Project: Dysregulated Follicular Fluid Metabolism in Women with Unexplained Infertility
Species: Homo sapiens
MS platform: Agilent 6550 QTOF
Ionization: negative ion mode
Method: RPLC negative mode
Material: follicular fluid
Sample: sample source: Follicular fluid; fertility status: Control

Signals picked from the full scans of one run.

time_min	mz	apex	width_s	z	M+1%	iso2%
4.70	276.9864	6.3e2	17	-	-	-
4.70	414.9926	6.1e2	13	-	-	-
4.70	399.0059	5.8e2	15	-	-	-
4.72	385.1657	1.4e3	39	-	-	-
4.72	346.1730	9.0e2	20	-	-	-
4.72	251.0900	6.5e2	33	-	-	-
4.72	379.0013	6.2e2	12	-	-	-
4.72	232.9835	6.1e2	25	-	-	-
4.72	247.0964	5.8e2	85	-	-	-
4.72	256.1148	5.6e2	25	-	-	-
4.72	452.9993	5.6e2	17	-	-	-
4.72	204.0847	5.4e2	11	-	-	-
4.72	173.8357	5.0e2	12	-	-	-
4.72	339.1656	4.8e2	6	-	-	-
4.72	171.0193	4.3e2	19	-	-	-
4.72	201.8312	4.2e2	21	-	-	-
4.72	165.0165	2.7e2	10	-	-	-
4.74	399.1735	1.6e3	24	-	-	-
4.74	116.0345	1.4e3	65	-	-	-
4.74	152.8790	7.8e2	17	-	-	-
4.74	462.9457	7.7e2	32	-	-	-
4.74	125.8716	6.1e2	111	-	-	-
4.74	252.9881	5.3e2	7	-	-	-
4.74	128.9958	4.2e2	25	-	-	-
4.74	198.9965	3.9e2	18	-	-	-
4.74	202.7997	3.9e2	15	-	-	-
4.74	498.9917	3.5e2	11	-	-	-
4.77	205.8373	1.1e3	138	-	-	-
4.77	426.9756	9.6e2	38	-	-	-
4.77	286.9907	8.6e2	17	-	-	-
4.77	297.0450	8.4e2	100	-	-	-
4.77	239.0834	7.8e2	10	-	-	-
4.77	186.8731	7.7e2	35	-	-	-
4.77	274.9876	7.3e2	12	-	-	-
4.77	282.9806	7.0e2	29	-	-	-
4.77	181.8362	6.1e2	30	-	-	-
4.77	256.8207	5.7e2	102	-	-	-
4.77	209.8325	4.5e2	32	-	-	-
4.77	221.1167	4.3e2	21	-	-	-
4.80	255.1109	2.3e3	25	-	-	-
4.80	271.2007	1.1e3	9	-	-	-
4.80	382.1501	1.1e3	19	-	-	-
4.80	312.9175	7.2e2	13	-	-	-
4.80	284.9971	6.6e2	12	-	-	-
4.80	380.9976	6.4e2	11	-	-	-
4.80	234.9305	6.0e2	38	-	-	-
4.80	360.2360	5.2e2	11	-	-	-
4.80	245.0021	5.0e2	13	-	-	-
4.80	158.9867	3.3e2	20	-	-	-
4.85	304.9873	1.1e3	17	-	-	-
4.85	368.9934	7.7e2	38	-	-	-
4.85	455.0039	7.0e2	11	-	-	-
4.85	228.8596	5.8e2	12	-	-	-
4.85	428.9886	5.6e2	17	-	-	-
4.85	136.8649	5.6e2	10	-	-	-
4.85	216.0989	4.8e2	11	-	-	-
4.85	485.0087	4.0e2	19	-	-	-
4.86	231.0037	5.8e2	7	-	-	-
4.86	331.1314	5.6e2	18	-	-	-
4.86	258.8178	5.6e2	16	-	-	-
4.86	169.0102	4.7e2	15	-	-	-
4.86	207.1027	4.4e2	25	-	-	-
4.86	322.1066	3.2e2	16	-	-	-
4.88	132.8847	1.7e3	24	-	-	-
4.88	165.8363	8.7e2	83	-	-	-
4.88	248.9930	8.2e2	8	-	-	-
4.88	154.9473	6.9e2	10	-	-	-
4.88	236.9941	6.5e2	14	-	-	-
4.88	274.9925	5.5e2	16	-	-	-
4.88	191.0137	5.4e2	12	-	-	-
4.88	419.0250	5.0e2	12	-	-	-
4.88	487.0100	4.6e2	28	-	-	-
4.88	511.0087	4.0e2	11	-	-	-
4.88	197.0015	2.9e2	11	-	-	-
4.90	155.8637	2.9e3	242	-	-	-
4.90	150.8853	1.8e3	26	-	-	-
4.90	207.8342	1.0e3	132	-	-	-
4.90	456.9973	6.6e2	11	-	-	-
4.90	378.9946	6.4e2	8	-	-	-
4.90	466.9993	5.5e2	32	-	-	-
4.90	253.8250	5.0e2	35	-	-	-
4.90	143.1063	4.3e2	15	-	-	-
4.90	204.8232	3.1e2	17	-	-	-
4.91	340.9983	1.1e3	10	-	-	-
4.91	305.0442	1.1e3	69	-	-	-
4.91	239.0871	8.5e2	48	-	-	-
4.91	364.9925	7.4e2	23	-	-	-
4.91	417.0038	6.9e2	13	-	-	-
4.91	199.9544	4.4e2	14	-	-	-
4.91	142.0638	3.3e2	34	-	-	-
4.93	132.8674	1.4e3	39	-	-	-
4.93	236.1020	1.4e3	34	-	-	-
4.93	201.1009	1.2e3	29	-	-	-
4.93	290.9967	8.0e2	20	-	-	-
4.93	525.2658	6.3e2	21	-	-	-
4.93	420.9901	5.6e2	18	-	-	-
4.93	121.0282	5.3e2	20	-	-	-
4.96	159.8460	1.1e3	21	-	-	-
4.96	220.9839	1.1e3	46	-	-	-
4.96	220.8469	9.5e2	66	-	-	-
